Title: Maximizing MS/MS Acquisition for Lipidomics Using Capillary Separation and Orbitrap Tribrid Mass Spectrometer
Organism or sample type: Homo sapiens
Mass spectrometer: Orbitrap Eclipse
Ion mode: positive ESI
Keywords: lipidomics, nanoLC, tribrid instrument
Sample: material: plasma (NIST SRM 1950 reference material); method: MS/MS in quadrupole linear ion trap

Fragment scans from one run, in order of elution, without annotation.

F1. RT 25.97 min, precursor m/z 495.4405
56.9330 | 51
67.0451 | 17
69.0880 | 22
81.0230 | 41
83.1160 | 36
95.0980 | 100
97.0991 | 29
104.1260 | 13
109.1370 | 70
111.1390 | 19
112.0110 | 5
123.0720 | 33
137.1571 | 14
151.1861 | 7
183.1700 | 49
184.1900 | 9
211.2381 | 21
239.0900 | 10
383.0800 | 15
383.3951 | 6
439.2661 | 47
477.2050 | 5

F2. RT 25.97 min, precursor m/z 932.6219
107.9321 | 10
130.9650 | 14
132.9561 | 13
135.0331 | 13
149.0380 | 9
184.0360 | 37
282.3500 | 11
341.2080 | 10
345.7491 | 16
511.4100 | 12
516.2700 | 13
577.2500 | 15
592.5441 | 12
621.8320 | 9
631.4921 | 9
655.3500 | 26
656.6170 | 40
657.5690 | 100
657.9410 | 34
658.5300 | 11
660.1640 | 14
805.2190 | 11

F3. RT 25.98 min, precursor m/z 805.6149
86.0940 | 15
147.0290 | 23
184.0430 | 100
185.0610 | 12
600.5590 | 9
621.5240 | 12
622.5250 | 93
746.5031 | 32

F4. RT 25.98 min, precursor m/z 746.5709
86.0671 | 5
146.9680 | 9
184.1391 | 100
185.0690 | 30
186.0930 | 21
364.2590 | 11
385.2810 | 35
624.6140 | 16

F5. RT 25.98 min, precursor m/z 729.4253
184.0650 | 100
185.0611 | 7
427.2451 | 11
428.2650 | 12
429.2891 | 18
590.5861 | 7

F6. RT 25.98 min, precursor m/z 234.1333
54.9920 | 17
56.9320 | 10
69.0320 | 5
83.0290 | 12
89.1050 | 9
93.0601 | 7
101.0130 | 12
111.0971 | 63
129.0180 | 16
139.1550 | 6
147.0901 | 16
154.9901 | 73
164.1580 | 5
172.9731 | 100
199.1361 | 6
204.0440 | 4
206.1870 | 6
216.0800 | 14
217.0720 | 100
234.1360 | 72

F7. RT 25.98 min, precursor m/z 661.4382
184.0420 | 12
264.3270 | 5
315.3190 | 5
437.2270 | 16
493.2940 | 89
549.4060 | 100
605.4490 | 70
661.4371 | 66

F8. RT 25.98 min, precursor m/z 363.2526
57.0681 | 55
81.0130 | 7
82.9740 | 7
84.0360 | 4
89.0010 | 4
95.1291 | 4
109.1410 | 6
143.0061 | 8
149.0530 | 100
202.1281 | 5
214.9681 | 6
250.9620 | 38
307.2660 | 21

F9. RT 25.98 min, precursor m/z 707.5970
71.0510 | 6
147.0240 | 16
184.1131 | 100
185.0531 | 25
186.0320 | 8
561.5181 | 17
583.5021 | 15

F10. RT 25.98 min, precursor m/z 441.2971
95.0560 | 5
97.1300 | 6
99.0100 | 100
121.1190 | 5
159.0290 | 13
180.9980 | 4
265.0300 | 5
341.2631 | 6
352.1151 | 31
381.3010 | 17
385.0570 | 5

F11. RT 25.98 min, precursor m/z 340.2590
54.9380 | 27
56.9790 | 100
67.0781 | 27
69.0420 | 27
71.0841 | 62
83.0210 | 70
85.1100 | 30
88.0080 | 32
97.0180 | 34
100.1080 | 99
102.1201 | 30
111.0380 | 28
151.1330 | 27
163.8791 | 30
177.0770 | 33
182.0650 | 32
210.0500 | 27
213.2290 | 29
227.1741 | 94
237.9041 | 25
283.1880 | 62
284.1970 | 35

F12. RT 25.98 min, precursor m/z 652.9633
197.0520 | 10
386.8680 | 71
401.3811 | 10
401.8720 | 11
428.5000 | 22
429.1020 | 30
462.8141 | 9
469.8230 | 14
470.9001 | 62
485.2440 | 19
512.8920 | 58
527.9560 | 43
530.7291 | 9
554.9540 | 100
560.0240 | 22
581.2800 | 17
582.3930 | 15
584.0181 | 21
587.0511 | 19
588.5131 | 14
637.1680 | 15
638.3411 | 9

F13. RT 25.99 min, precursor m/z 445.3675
56.9601 | 12
71.0780 | 12
72.9351 | 28
91.0620 | 21
97.1331 | 4
121.1160 | 6
139.0920 | 17
140.1571 | 7
149.0311 | 24
167.0130 | 18
185.1450 | 30
186.0880 | 14
203.0630 | 82
204.0201 | 51
221.1341 | 4
223.1371 | 5
224.9880 | 10
239.1131 | 5
324.9720 | 10
341.0140 | 18
342.9270 | 5
358.9911 | 100

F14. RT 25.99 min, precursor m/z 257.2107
42.9160 | 20
55.0100 | 20
56.9660 | 100
66.9810 | 14
71.1050 | 32
81.0551 | 26
83.0910 | 19
97.1070 | 16
108.0101 | 28
109.1381 | 22
133.0311 | 26
136.0300 | 23
142.0070 | 18
159.0750 | 19
161.1310 | 15
173.1010 | 22
183.0950 | 28
187.0510 | 18
197.1001 | 16
201.2091 | 29
211.0321 | 17
239.2831 | 13

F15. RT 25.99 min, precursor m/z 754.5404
183.9760 | 100
184.9570 | 65
613.6290 | 6

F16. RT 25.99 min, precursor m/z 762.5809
184.0771 | 100
185.0150 | 30
186.0011 | 18
378.3730 | 5
385.3870 | 13

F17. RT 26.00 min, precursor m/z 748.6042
86.0370 | 4
146.9350 | 5
184.0771 | 100
185.0420 | 38
186.1060 | 30
187.0291 | 8
364.3240 | 7
385.3170 | 28
624.6000 | 9

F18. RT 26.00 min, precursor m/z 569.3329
66.9400 | 6
71.0951 | 6
81.0770 | 9
94.9260 | 11
109.0190 | 7
225.1790 | 8
241.1491 | 7
254.9070 | 15
256.9450 | 8
271.1650 | 12
323.0721 | 55
325.0280 | 11
337.0341 | 17
339.1560 | 20
369.3430 | 11
405.1690 | 100
407.1331 | 25
419.0480 | 7
421.1891 | 15
487.2721 | 50
489.3300 | 36
513.3480 | 8

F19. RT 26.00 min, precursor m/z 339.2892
55.0360 | 35
56.9370 | 100
67.0300 | 19
68.9921 | 98
71.0741 | 55
81.1120 | 41
83.1070 | 95
85.0831 | 31
95.0170 | 67
97.1100 | 94
98.0400 | 18
109.1151 | 54
111.1251 | 50
114.1101 | 20
121.1031 | 46
125.0171 | 19
135.0231 | 36
149.0900 | 17
283.2581 | 68
304.3630 | 31
321.3590 | 20
322.3900 | 41

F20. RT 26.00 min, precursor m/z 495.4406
184.0540 | 100
478.4110 | 16

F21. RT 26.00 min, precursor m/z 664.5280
104.1210 | 84
183.9890 | 100
495.1770 | 5
496.2820 | 13
513.9481 | 6
540.9620 | 5
552.4440 | 14
608.4700 | 27
646.5831 | 27
664.5230 | 86

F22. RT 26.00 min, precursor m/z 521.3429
56.9490 | 20
66.9630 | 14
71.0410 | 23
81.0321 | 30
82.9581 | 31
85.1020 | 22
95.0070 | 42
97.1320 | 25
105.1460 | 12
109.1220 | 51
121.0971 | 19
123.0390 | 20
135.0880 | 21
149.0970 | 11
183.1080 | 15
184.0480 | 100
185.0450 | 35
237.2590 | 11
265.2120 | 13
299.0540 | 11
465.3930 | 20
503.4070 | 17

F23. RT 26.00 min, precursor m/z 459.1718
72.9200 | 21
91.0180 | 17
148.9681 | 50
149.9260 | 21
159.0150 | 86
166.9700 | 40
168.0120 | 30
221.0580 | 38
222.0050 | 30
225.0701 | 81
226.0750 | 41
239.1710 | 44
240.0600 | 35
281.0550 | 11
281.9960 | 14
295.8911 | 11
296.2550 | 11
298.9011 | 36
300.0110 | 64
314.1050 | 9
383.3571 | 100
403.1880 | 10

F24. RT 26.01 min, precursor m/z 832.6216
86.1200 | 18
146.9431 | 21
184.0341 | 100
627.6201 | 11
649.6290 | 80
773.6121 | 28
832.6190 | 15

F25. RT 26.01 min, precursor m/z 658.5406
67.0280 | 18
82.9480 | 16
93.0801 | 16
123.0880 | 26
132.9330 | 26
136.0600 | 16
137.1630 | 18
321.2061 | 22
337.1700 | 47
338.2400 | 100
362.2890 | 42
364.2530 | 16
409.8020 | 17
424.9230 | 30
493.9510 | 22
508.8900 | 22
510.4371 | 55
521.2300 | 17
588.5510 | 17
599.7070 | 19
603.3931 | 92
624.5800 | 34

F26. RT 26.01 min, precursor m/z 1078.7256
86.0460 | 16
107.9791 | 8
184.1720 | 13
255.2620 | 14
262.1080 | 100
263.1641 | 96
264.1540 | 9
295.2180 | 10
357.2770 | 19
385.8260 | 8
511.3660 | 17
533.6901 | 14
574.8260 | 21
575.4790 | 12
576.0161 | 38
603.4450 | 11
615.8400 | 8
737.2510 | 17
766.3720 | 11
899.9490 | 40
918.5340 | 14
1020.5260 | 15

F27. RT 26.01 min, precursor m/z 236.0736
55.9640 | 8
56.9761 | 35
57.9800 | 10
58.9541 | 6
74.1011 | 5
76.9800 | 14
95.1250 | 47
96.1140 | 5
104.0110 | 13
105.0400 | 12
133.0100 | 6
135.0880 | 5
141.0080 | 53
161.9140 | 4
176.9851 | 5
179.0980 | 23
180.0300 | 43
218.2450 | 4
219.0370 | 100

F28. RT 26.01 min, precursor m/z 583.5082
67.0790 | 25
69.0540 | 35
71.0601 | 10
79.0881 | 19
80.9911 | 32
83.0930 | 22
91.0571 | 15
93.0930 | 25
95.1240 | 39
97.1261 | 37
105.1070 | 11
107.1180 | 17
119.1490 | 15
121.0461 | 25
123.1391 | 9
131.1581 | 8
133.1290 | 11
135.1591 | 22
149.1051 | 10
203.2330 | 10
279.3320 | 100
583.5100 | 19

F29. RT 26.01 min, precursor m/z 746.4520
184.1340 | 100
184.9780 | 37
186.0070 | 15
286.2900 | 7

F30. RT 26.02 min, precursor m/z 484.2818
81.0481 | 39
85.0570 | 36
89.0630 | 36
95.0891 | 26
101.0070 | 41
102.1240 | 69
105.1331 | 98
109.0120 | 36
111.1271 | 28
123.1390 | 45
125.1391 | 19
132.9400 | 37
143.0570 | 23
155.0131 | 37
171.1121 | 23
184.1340 | 100
185.1110 | 23
202.1360 | 43
203.1230 | 30
216.1890 | 32
287.0840 | 23
330.2060 | 36
